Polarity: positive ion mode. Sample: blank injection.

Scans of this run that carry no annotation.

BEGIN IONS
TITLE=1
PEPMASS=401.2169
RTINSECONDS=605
92.9443 7
117.9602 6
148.0769 5
164.9867 6
187.9809 7
195.9921 10
233.9571 5
249.9103 7
253.0930 5
254.0982 6
259.0220 6
264.0211 8
273.0525 7
278.0840 6
352.6794 40
353.1795 8
353.6760 15
354.1650 13
354.2066 6
369.1659 8
373.2084 10
374.9458 6
378.0059 7
381.2015 6
390.7057 8
397.9503 7
399.3078 100
401.2184 6
END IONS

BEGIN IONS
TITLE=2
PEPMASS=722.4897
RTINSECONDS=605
327.0789 9
383.1462 9
439.2040 8
440.2048 3
495.2687 15
496.2721 4
551.3293 15
552.3306 4
607.3882 11
608.3947 6
663.4603 17
664.4561 14
665.4570 3
685.3647 2
685.4348 100
686.3224 2
686.4371 36
END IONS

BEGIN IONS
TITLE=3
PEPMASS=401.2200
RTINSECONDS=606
97.0507 6
115.9631 10
119.9574 7
123.1203 7
149.1347 6
149.9840 6
163.0823 6
238.9066 6
250.9127 7
316.9151 7
325.1563 10
348.9928 8
352.6777 40
353.1807 17
353.6797 20
353.9541 9
354.1734 7
354.6740 7
357.9962 17
360.9846 7
367.9966 16
374.1917 7
378.0053 31
378.9989 21
380.7034 6
389.7151 10
399.2146 7
399.3057 100
END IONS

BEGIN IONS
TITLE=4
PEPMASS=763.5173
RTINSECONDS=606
87.0484 8
98.0743 11
101.0714 100
102.0766 15
141.1698 7
255.0778 6
261.1315 6
292.1543 6
313.1967 9
326.8864 9
350.2032 6
351.2312 9
365.7429 7
377.0660 7
392.0148 6
416.9289 6
429.2865 13
454.3023 8
467.7969 8
526.8005 6
562.3452 6
601.3854 7
609.3032 10
651.4769 6
747.7476 9
759.4979 7
760.2042 7
761.6130 8
END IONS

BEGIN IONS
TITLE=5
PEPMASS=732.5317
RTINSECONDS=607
103.0485 9
108.0848 9
141.1612 9
183.2136 8
209.0942 8
209.1285 7
216.9964 7
231.0594 8
249.8397 8
256.9777 9
314.8792 8
393.8184 10
433.1893 8
441.2126 8
479.3152 10
561.4454 9
577.0897 9
583.8917 12
608.3395 7
609.9890 7
687.4510 20
688.4570 20
689.4571 8
689.5131 9
712.4313 10
728.5559 7
729.8878 10
732.5331 100
END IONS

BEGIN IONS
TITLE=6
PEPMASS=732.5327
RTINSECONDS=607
81.0351 5
101.0946 6
132.9895 7
137.1053 6
153.0464 6
183.2060 10
198.1208 6
227.0837 7
237.0948 5
256.9653 8
309.0315 6
315.8719 10
349.9521 7
392.9696 8
443.2707 6
480.8709 6
541.9319 5
547.3809 6
564.2831 7
565.0742 6
687.4458 8
688.4509 7
722.0569 7
722.8090 6
728.5113 6
729.0428 9
730.5619 12
732.5411 100
END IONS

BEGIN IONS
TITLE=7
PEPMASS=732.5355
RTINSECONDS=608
81.0264 6
91.0548 8
123.0343 5
197.0771 7
233.1755 7
260.8757 8
299.2986 7
325.1366 6
325.2138 6
333.0427 5
349.2057 6
355.1134 6
355.4331 8
383.1836 6
397.1721 6
397.2274 6
492.0767 6
512.6765 9
567.0582 6
617.4041 7
643.2970 5
645.3552 7
688.4521 7
693.9863 6
730.1072 7
730.4258 7
730.6394 10
732.5386 100
END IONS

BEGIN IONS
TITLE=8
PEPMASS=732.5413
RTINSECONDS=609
85.1061 17
161.0921 11
168.0711 12
177.1200 10
230.1005 12
241.2494 16
263.1224 10
311.1195 12
331.2003 10
379.4644 10
435.3327 10
464.3295 10
554.8635 10
569.3205 10
585.4571 10
614.9984 10
652.0734 12
667.3464 14
670.6053 14
694.1671 11
711.4608 14
729.4822 18
730.0662 10
730.1628 12
730.4268 11
730.5005 12
730.8389 14
732.5355 100
END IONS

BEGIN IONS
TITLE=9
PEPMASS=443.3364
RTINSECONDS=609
80.9477 6
111.0710 11
128.0772 8
137.0611 7
165.0499 5
222.0765 5
245.0156 5
249.0515 10
271.1315 6
273.0713 6
291.1517 6
311.1364 5
327.1471 6
327.2033 6
352.6779 8
352.9408 9
356.9834 6
367.2133 5
371.9403 8
380.6887 9
381.2014 6
390.2107 6
390.7013 13
400.8379 7
441.1887 8
441.2844 7
441.3581 11
443.3302 100
END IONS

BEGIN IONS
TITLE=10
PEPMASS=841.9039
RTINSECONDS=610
128.0702 30
190.9052 37
191.9011 30
305.1657 34
313.1943 33
339.2551 36
351.2210 36
362.9120 32
371.2314 32
384.3116 32
403.2694 30
538.3720 43
583.3953 37
626.7527 32
675.3494 30
691.1974 33
699.9648 32
712.0092 33
724.0015 32
755.0641 48
757.5347 45
792.3310 31
796.5587 32
797.2941 33
822.2327 56
838.5688 55
839.4471 37
840.3177 100
END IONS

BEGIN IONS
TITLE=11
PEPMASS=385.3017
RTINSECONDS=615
80.9471 71
117.0514 48
121.0659 57
123.0822 69
124.0435 64
140.0643 69
149.1396 83
180.1055 64
191.0678 60
211.1000 50
216.9177 38
218.9645 38
232.9567 38
283.1725 57
299.2350 62
309.2125 43
316.9927 74
317.0385 74
327.1015 52
337.0473 64
339.0988 55
339.3538 69
351.9546 45
353.8273 52
359.9431 57
383.1763 100
383.2443 60
383.2845 79
END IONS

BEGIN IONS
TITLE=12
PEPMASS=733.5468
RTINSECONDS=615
87.0443 14
99.1172 16
137.0596 16
175.1291 22
197.0834 15
205.0897 20
215.1483 20
219.0159 16
229.0953 12
234.1794 13
238.0046 18
245.1716 18
248.1563 22
248.8552 12
338.8654 22
360.7258 19
379.2765 14
405.1107 17
415.9313 22
474.4212 18
544.8653 15
612.0269 15
685.8061 14
730.3394 15
730.5546 17
730.9806 20
731.0727 15
733.5392 100
END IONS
